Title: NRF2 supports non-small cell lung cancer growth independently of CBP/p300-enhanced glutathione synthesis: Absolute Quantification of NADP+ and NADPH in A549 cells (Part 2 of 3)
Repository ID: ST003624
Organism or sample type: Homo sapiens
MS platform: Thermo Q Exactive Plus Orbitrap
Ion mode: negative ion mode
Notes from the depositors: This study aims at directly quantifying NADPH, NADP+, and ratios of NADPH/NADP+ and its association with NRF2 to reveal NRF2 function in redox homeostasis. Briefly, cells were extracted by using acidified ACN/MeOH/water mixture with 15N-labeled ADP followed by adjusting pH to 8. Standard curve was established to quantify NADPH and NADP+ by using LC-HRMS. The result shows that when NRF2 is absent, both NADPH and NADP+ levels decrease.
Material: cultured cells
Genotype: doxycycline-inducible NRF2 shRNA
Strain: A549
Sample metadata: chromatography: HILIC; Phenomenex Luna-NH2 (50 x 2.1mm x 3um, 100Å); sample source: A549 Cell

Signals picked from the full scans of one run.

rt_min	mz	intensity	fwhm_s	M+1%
3.09	203.093	6.0e4	4	-
3.09	73.030	9.0e5	2	-
3.09	167.002	2.8e5	5	-
3.09	72.993	1.7e5	2	-
3.09	177.040	1.4e5	16	-
3.09	203.056	6.2e4	5	-
3.10	100.041	3.3e5	2	-
3.10	175.061	3.3e5	11	-
3.10	171.042	3.0e5	3	8
3.11	145.051	3.8e5	9	10
3.11	173.046	1.4e5	12	-
3.11	155.035	7.5e4	4	-
3.11	147.030	1.9e6	2	7
3.11	173.082	1.1e5	8	-
3.11	172.095	5.8e4	10	-
3.12	89.025	1.2e6	2	-
3.12	131.035	8.7e5	5	6
3.12	159.067	2.1e5	7	11
3.12	62.786	6.1e4	2	-
3.13	73.030	1.7e6	2	4
3.13	72.993	8.0e5	2	-
3.13	384.957	2.1e5	3	14
3.13	215.018	1.8e5	2	-
3.13	99.009	1.8e5	4	-
3.13	230.982	1.6e5	3	-
3.13	62.786	1.1e5	2	-
3.13	306.980	8.9e4	3	-
3.13	290.985	6.5e4	3	-
3.13	462.934	6.0e4	3	-
3.14	89.025	1.5e6	2	3
3.14	587.031	6.7e5	3	14
3.14	236.988	1.5e5	3	-
3.14	663.017	1.4e5	3	29
3.14	154.997	8.1e4	2	-
3.14	312.986	7.5e4	3	-
3.14	112.041	4.7e5	2	-
3.14	112.986	1.8e5	21	-
3.14	241.012	1.1e5	3	-
3.14	669.034	7.5e4	3	-
3.14	132.031	7.2e4	2	-
3.14	535.038	6.6e4	2	-
3.14	275.089	6.2e4	2	-
3.15	187.098	3.0e5	4	12
3.15	333.092	1.1e5	3	-
3.15	289.102	1.4e5	3	-
3.15	175.037	1.2e5	3	-
3.15	338.067	9.2e4	3	-
3.15	216.989	8.5e4	5	-
3.16	201.114	6.4e4	6	-
3.16	190.018	5.2e5	3	7
3.16	354.062	2.1e5	3	-
3.16	273.038	6.7e4	3	-
3.16	229.012	5.8e4	2	-
3.17	112.041	1.1e6	2	6
3.17	259.023	8.3e5	3	7
3.17	78.959	2.8e5	2	-
3.17	68.051	2.6e5	2	-
3.17	341.026	8.9e4	3	-
3.18	85.030	9.4e5	11	-
3.18	171.007	2.2e5	3	-
3.18	143.035	1.7e5	12	-
3.18	215.129	7.2e4	4	-
3.18	185.046	6.1e4	12	-
3.18	99.046	2.5e5	3	-
3.18	157.051	1.4e5	13	-
3.18	103.004	1.2e5	4	-
3.18	155.035	7.5e4	2	-
3.19	307.113	1.4e6	3	14
3.19	87.045	5.9e5	3	4
3.19	351.102	2.0e5	3	17
3.19	157.014	6.7e4	8	-
3.19	229.135	4.2e5	3	21
3.19	274.130	2.4e5	3	16
3.19	373.084	8.9e4	3	-
3.19	309.171	8.9e4	12	-
3.20	172.026	6.1e5	2	8
3.20	102.028	1.6e5	3	-
3.20	171.030	6.3e4	10	-
3.20	155.947	1.6e6	6	-
3.20	526.166	8.1e4	3	32
3.21	94.981	1.1e6	6	-
3.21	130.023	1.5e5	10	-
3.21	212.130	1.4e5	4	-
3.22	256.119	3.5e5	3	16
3.22	154.953	8.9e4	12	-
3.22	197.007	6.2e4	2	-
3.23	98.956	2.8e5	3	-
3.23	194.928	1.5e5	3	-
3.23	118.942	1.2e5	3	-
3.23	152.918	8.8e4	3	-
3.23	178.963	1.6e5	4	-
3.23	254.950	1.4e5	3	-
3.23	79.958	1.4e5	4	-
3.23	200.946	1.1e5	3	-
3.23	172.950	9.5e4	7	-
3.24	155.947	1.9e6	3	-
3.24	82.954	8.3e5	2	-
3.24	276.932	1.7e5	8	-
3.24	154.941	1.3e5	3	-
3.24	234.929	6.9e4	12	-
